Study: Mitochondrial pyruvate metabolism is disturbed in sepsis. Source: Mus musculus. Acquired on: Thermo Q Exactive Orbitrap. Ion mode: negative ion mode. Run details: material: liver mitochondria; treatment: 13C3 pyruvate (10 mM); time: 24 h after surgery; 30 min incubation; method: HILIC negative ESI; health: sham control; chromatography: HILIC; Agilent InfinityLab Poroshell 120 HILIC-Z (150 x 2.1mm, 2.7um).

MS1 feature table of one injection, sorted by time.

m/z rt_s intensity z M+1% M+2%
238.968 47 6.7e6 - - -
208.950 47 6.5e6 - - -
220.959 47 2.8e6 - - -
89.926 47 1.3e6 - - -
125.024 47 9.8e5 - - -
101.061 47 7.3e5 - - -
158.008 47 7.2e5 - - -
233.866 47 7.2e6 - - -
177.968 47 5.6e6 - - -
232.869 47 4.5e6 - - -
174.954 47 1.8e6 - - -
271.939 50 3.3e6 - - -
207.967 53 8.8e5 - - -
257.924 53 5.1e5 - - -
161.045 53 6.2e6 - - -
113.024 53 2.5e6 1 6 -
155.002 53 1.7e6 - - -
143.035 53 1.6e6 - - -
177.040 53 7.8e5 - - -
145.050 53 7.5e5 - - -
97.029 53 4.9e5 - - -
72.009 54 7.1e5 - - -
201.025 55 1.9e6 1 6 11
317.975 57 8.9e6 1 8 -
127.001 57 7.5e6 - - -
316.977 57 4.7e6 1 7 40
131.035 57 2.0e6 1 6 -
121.029 57 1.5e6 - - -
115.040 57 1.4e6 - - -
303.959 57 1.4e6 - - -
235.978 57 1.1e6 - - -
112.986 57 7.4e5 - - -
302.961 57 7.0e5 - - -
129.056 57 5.9e5 - - -
384.964 57 5.3e5 - - -
399.978 57 3.8e6 1 9 -
101.024 57 3.6e6 - - -
398.980 57 2.3e6 1 8 42
166.087 57 2.0e6 - - -
237.004 57 8.8e5 - - -
297.025 57 8.0e5 - - -
385.962 57 6.6e5 - - -
467.966 57 6.4e5 - - -
116.972 57 4.6e5 - - -
127.001 58 9.7e6 1 3 -
481.982 58 3.8e6 - - -
209.004 58 2.0e6 1 6 13
480.984 58 1.6e6 - - -
563.985 58 1.2e6 1 18 -
645.988 58 8.0e5 1 26 -
562.988 58 7.4e5 - - -
644.990 58 5.7e5 - - -
482.979 58 5.1e5 - - -
727.990 59 5.6e5 1 35 -
291.006 60 5.0e6 - - -
373.008 60 4.7e6 1 12 -
141.014 60 1.0e6 - - -
947.026 60 5.7e5 - - -
537.016 60 2.9e6 - - -
169.048 60 7.4e5 - - -
831.032 60 5.6e5 - - -
455.012 61 3.5e6 1 12 -
307.025 61 1.1e6 - - -
387.012 61 5.6e5 - - -
619.019 62 2.4e6 1 18 -
305.014 62 5.4e5 - - -
756.038 63 1.4e6 - - -
783.023 63 1.1e6 - - -
1043.544 63 5.0e5 2 102 -
913.033 63 5.0e5 - - -
797.039 63 1.3e7 - - -
880.043 63 1.6e6 1 33 -
389.028 63 1.2e6 - - -
797.540 63 9.7e5 - - -
799.044 63 8.7e5 1 21 -
865.025 63 7.5e5 1 32 -
1010.029 63 4.8e5 1 27 -
838.040 64 2.1e6 - - -
127.996 64 1.3e6 - - -
805.026 64 1.0e6 1 30 -
879.542 64 8.1e5 - - -
225.023 64 5.7e5 - - -
611.040 64 5.4e5 1 29 -
283.027 64 2.3e6 1 11 -
838.541 64 1.0e6 - - -
180.091 64 5.1e5 - - -
969.530 64 5.1e5 2 62 -
879.040 65 7.0e6 - - -
567.006 65 4.9e6 1 16 8
961.042 65 4.8e6 1 27 -
402.998 65 4.7e6 1 11 -
649.008 65 4.3e6 1 19 7
731.011 65 4.0e6 1 19 7
798.042 65 3.2e6 - - -
813.012 65 3.2e6 1 19 8
447.033 65 2.5e6 1 19 14
701.021 65 2.4e6 - - -
365.030 65 2.0e6 - - -
1043.042 65 1.8e6 - - -
920.041 65 1.8e6 1 24 -
70.340 65 1.0e6 - - -
920.543 65 9.7e5 - - -
969.028 65 9.5e5 1 33 -
79.451 65 9.1e5 - - -
961.543 65 8.8e5 2 149 -
1002.042 65 8.4e5 2 63 -
529.037 65 7.1e5 1 38 -
723.024 65 6.7e5 1 22 -
715.539 65 5.7e5 - - -
756.539 65 5.7e5 2 61 -
764.025 65 5.6e5 2 49 -
693.043 65 5.5e5 - - -
180.083 65 5.3e5 - - -
70.339 65 4.7e5 - - -
716.995 65 4.6e5 - - -
485.002 66 5.1e6 1 14 6
895.014 66 1.9e6 1 27 10
928.028 66 1.1e6 1 29 -
977.015 66 1.1e6 1 35 12
674.036 66 9.2e5 - - -
887.027 66 9.0e5 2 64 -
846.026 66 7.8e5 2 54 -
928.529 66 5.5e5 2 60 -
320.995 66 3.3e6 1 11 8
201.025 66 2.8e6 1 9 15
227.101 66 5.9e5 - - -
224.023 67 2.8e6 - - -
166.072 67 2.6e6 - - -
145.098 67 9.6e5 - - -
156.991 67 2.1e6 - - -
238.993 67 6.2e5 - - -
120.066 67 5.7e5 - - -
133.050 68 4.9e5 - - -
97.029 68 4.6e5 - - -
381.007 70 8.0e5 1 12 -
154.062 71 9.3e5 - - -
545.015 71 4.6e5 - - -
463.011 71 7.4e5 1 15 -
217.002 72 1.9e6 - - -
299.004 72 9.9e5 - - -
99.009 72 9.6e5 - - -
90.019 75 1.9e6 - - -
141.014 75 1.0e6 - - -
99.009 75 9.6e5 - - -
122.025 78 1.4e6 1 8 -
99.009 78 9.2e5 - - -
192.087 79 5.7e5 - - -
318.972 83 6.3e5 - - -
99.009 84 9.3e5 - - -
212.074 86 1.5e7 - - -
317.975 86 3.1e6 - - -
316.977 86 1.7e6 - - -
232.974 86 1.1e6 - - -
212.074 89 1.5e7 - - -
131.046 89 2.4e6 - - -
398.118 89 2.4e6 1 13 -
156.028 89 1.5e6 - - -
268.040 89 1.5e6 - - -
480.122 89 1.4e6 1 13 -
350.042 89 1.3e6 - - -
432.046 89 8.2e5 - - -
562.126 89 6.9e5 - - -
320.032 89 6.3e5 - - -
514.050 89 5.4e5 - - -
295.051 89 5.3e5 - - -
74.025 89 5.2e5 - - -
402.035 89 4.6e5 - - -
145.062 90 1.3e7 1 6 -
316.115 90 8.2e6 1 10 1
214.048 90 5.6e6 1 5 -
104.035 90 5.5e6 1 3 -
186.038 90 5.2e6 1 5 -
242.079 90 2.2e6 1 7 -
213.049 90 1.6e6 - - -
296.050 90 1.2e6 - - -
99.009 90 9.3e5 - - -
155.002 90 7.8e5 - - -
378.052 90 6.1e5 - - -
227.064 90 5.1e6 - - -
91.050 90 4.2e6 - - -
170.043 90 2.4e6 - - -
309.066 90 1.8e6 1 10 -
202.083 90 1.3e6 - - -
175.072 90 1.3e6 - - -
391.069 90 1.1e6 1 11 -
255.056 90 1.0e6 - - -
337.058 90 9.1e5 - - -
127.051 90 8.3e5 - - -
419.061 90 7.2e5 - - -
473.073 90 6.7e5 - - -
272.085 90 5.5e5 - - -
252.045 90 5.2e5 - - -
334.048 90 5.1e5 - - -
145.062 91 1.4e7 1 6 -
124.007 91 8.8e6 - - -
173.053 91 4.2e6 - - -
88.040 91 1.9e6 - - -
206.010 91 1.3e6 - - -
94.030 91 1.3e6 - - -
179.056 91 6.0e6 1 6 -
118.051 91 5.3e6 - - -
200.054 91 4.4e6 1 8 -
186.100 91 3.8e6 1 7 -
159.077 91 3.3e6 - - -
239.076 91 2.3e6 1 8 -
246.120 91 2.1e6 1 7 -
216.098 91 2.0e6 1 10 -
119.035 91 1.7e6 - - -
89.024 91 1.6e6 - - -
282.056 91 1.1e6 - - -
191.067 91 9.2e5 - - -
321.078 91 8.4e5 - - -
364.058 91 8.0e5 - - -
328.122 91 6.4e5 - - -
259.104 91 6.3e5 - - -
298.113 91 6.2e5 - - -
305.157 91 5.9e5 - - -
298.100 91 4.9e5 - - -
189.088 92 1.1e6 - - -
241.080 92 9.6e5 - - -
232.093 92 7.4e5 - - -
71.014 92 7.1e5 - - -
729.141 92 6.9e5 - - -
212.074 93 1.4e7 - - -
565.136 93 7.6e6 1 19 5
469.116 93 2.5e6 1 16 -
647.138 93 2.0e6 - - -
505.114 93 1.7e6 - - -
645.185 93 1.6e6 1 25 -
587.118 93 1.2e6 - - -
499.106 93 8.6e5 - - -
542.170 93 6.0e5 - - -
274.140 93 5.7e5 - - -
515.169 93 4.6e5 - - -
669.120 93 4.6e5 - - -
563.182 93 7.3e6 1 23 6
423.110 93 6.3e6 1 16 -
503.160 93 2.6e6 1 21 -
847.227 93 2.2e6 - - -
75.916 93 2.0e6 - - -
927.275 93 6.0e5 - - -
457.048 93 5.6e5 - - -
249.977 93 5.1e5 - - -
460.165 94 4.9e6 1 21 -
825.246 94 4.1e6 1 40 -
458.046 94 1.2e6 - - -
76.027 94 1.2e6 - - -
501.192 94 1.1e6 1 19 -
531.204 94 8.8e5 - - -
705.205 94 7.4e5 - - -
845.274 94 6.2e6 1 38 7
401.117 94 3.3e6 1 27 -
725.234 94 1.3e6 1 46 -
341.092 94 1.2e6 - - -
1007.323 94 1.1e6 1 44 -
517.188 94 6.4e5 - - -
1047.314 94 5.2e5 - - -
905.294 94 4.8e5 - - -
665.213 95 3.0e6 1 26 -
388.107 96 2.9e6 1 12 -
89.023 97 6.0e6 - - -
684.213 97 3.8e6 - - -
417.123 97 3.6e6 1 18 -
71.013 97 2.1e6 - - -
681.208 97 1.7e6 - - -
170.808 97 1.3e6 - - -
433.118 97 1.0e6 - - -
719.200 97 9.9e5 - - -
431.138 97 8.9e5 - - -
445.154 97 8.8e5 - - -
413.127 97 7.1e5 - - -
415.144 97 6.4e5 - - -
398.798 97 5.4e5 - - -
114.041 97 5.3e5 - - -
117.123 97 5.0e5 - - -
521.171 97 4.7e5 - - -
82.585 97 4.4e6 - - -
76.139 97 3.5e6 - - -
729.228 97 3.3e6 1 37 9
432.133 97 3.2e6 1 18 -
684.197 97 2.8e6 1 19 -
119.034 97 2.3e6 - - -
71.013 97 1.8e6 - - -
429.123 97 1.2e6 - - -
113.930 97 1.2e6 - - -
384.113 97 1.1e6 - - -
342.118 97 1.1e6 - - -
82.697 97 1.0e6 - - -
415.108 97 8.3e5 - - -
76.250 97 6.6e5 - - -
339.090 97 5.8e5 - - -
400.914 97 5.7e5 - - -
464.140 97 5.6e5 - - -
342.097 97 5.3e5 - - -
445.118 97 4.7e5 - - -
89.023 98 5.4e6 - - -
433.165 98 1.4e6 - - -
399.112 98 7.2e5 - - -
443.139 98 6.4e5 - - -
441.123 98 5.8e5 - - -
400.918 98 5.4e5 - - -
100.284 98 1.3e6 - - -
684.257 98 1.2e6 - - -
429.160 98 8.3e5 - - -
85.279 98 7.8e5 - - -
401.094 98 5.9e5 - - -
128.586 98 5.8e5 - - -
92.326 98 5.5e5 - - -
401.098 98 5.1e5 - - -
446.150 99 4.4e6 - - -
487.177 99 2.5e6 1 24 -
466.122 99 2.1e6 1 16 -
119.034 99 2.0e6 - - -
389.116 99 1.5e6 - - -
113.930 99 8.2e5 - - -
556.165 99 7.1e5 - - -
827.263 99 5.0e5 - - -
89.024 99 2.6e6 - - -
82.585 99 1.8e6 - - -
430.155 99 9.4e5 - - -
75.009 99 7.9e5 - - -
405.137 99 5.0e5 - - -
113.024 100 1.9e6 - - -
473.161 100 8.0e5 - - -
447.153 101 8.9e5 - - -
203.055 101 7.8e5 - - -
141.019 101 7.4e5 - - -
683.271 101 7.0e5 - - -
208.058 101 2.0e6 - - -
156.103 101 1.5e6 - - -
87.009 101 8.9e5 - - -
114.056 102 1.8e6 - - -
159.030 102 1.4e6 - - -
79.957 102 1.3e6 - - -
788.265 102 4.6e5 - - -
209.063 102 2.1e6 - - -
99.147 102 1.6e6 - - -
379.080 102 1.4e6 1 13 -
683.263 102 1.1e6 1 36 -
99.146 102 6.5e5 - - -
712.233 102 6.4e5 - - -
116.928 103 4.5e6 - - -
377.083 103 4.3e6 - - -
208.059 103 3.2e6 - - -
235.973 103 2.2e6 - - -
137.547 103 9.7e5 - - -
71.013 103 6.9e5 - - -
401.142 103 3.4e6 - - -
115.920 103 3.2e6 - - -
166.087 103 2.5e6 - - -
158.939 103 2.1e6 - - -
208.057 103 1.8e6 - - -
143.035 103 1.6e6 - - -
130.944 103 1.5e6 - - -
211.063 103 9.7e5 - - -
132.923 103 6.0e5 - - -
99.258 103 5.6e5 - - -
99.926 103 5.5e5 - - -
452.133 104 4.0e6 1 21 -
221.066 104 3.6e6 1 11 -
243.061 104 1.7e6 - - -
585.177 104 4.8e5 - - -
473.059 105 4.8e6 1 16 -
609.188 105 7.8e5 - - -
388.126 105 6.0e5 - - -
458.186 105 5.9e5 - - -
71.014 105 5.2e5 - - -
239.076 105 5.1e5 - - -
404.102 105 3.8e6 1 15 -
89.024 105 1.9e6 - - -
158.939 105 1.6e6 - - -
550.139 105 7.2e5 - - -
208.055 105 5.6e5 - - -
545.219 105 5.0e5 - - -
101.024 106 3.6e6 - - -
180.087 106 3.0e6 - - -
210.069 106 2.3e6 - - -
113.024 106 2.2e6 - - -
90.019 106 1.7e6 - - -
94.030 106 1.4e6 - - -
208.068 106 2.8e6 - - -
79.957 106 2.5e6 - - -
166.087 106 2.1e6 - - -
103.040 106 1.8e6 - - -
179.056 107 2.5e6 - - -
147.030 107 5.8e5 - - -
79.957 107 2.6e6 - - -
121.029 107 1.4e6 - - -
402.117 107 4.9e5 - - -
459.043 108 3.5e6 1 17 -
208.069 108 2.9e6 - - -
99.147 108 2.7e6 - - -
209.070 108 9.0e5 - - -
99.259 108 7.5e5 - - -
131.035 109 1.9e6 - - -
209.061 109 1.3e6 - - -
378.087 109 6.2e5 - - -
116.928 109 3.3e6 - - -
208.059 109 3.1e6 - - -
166.087 109 2.3e6 - - -
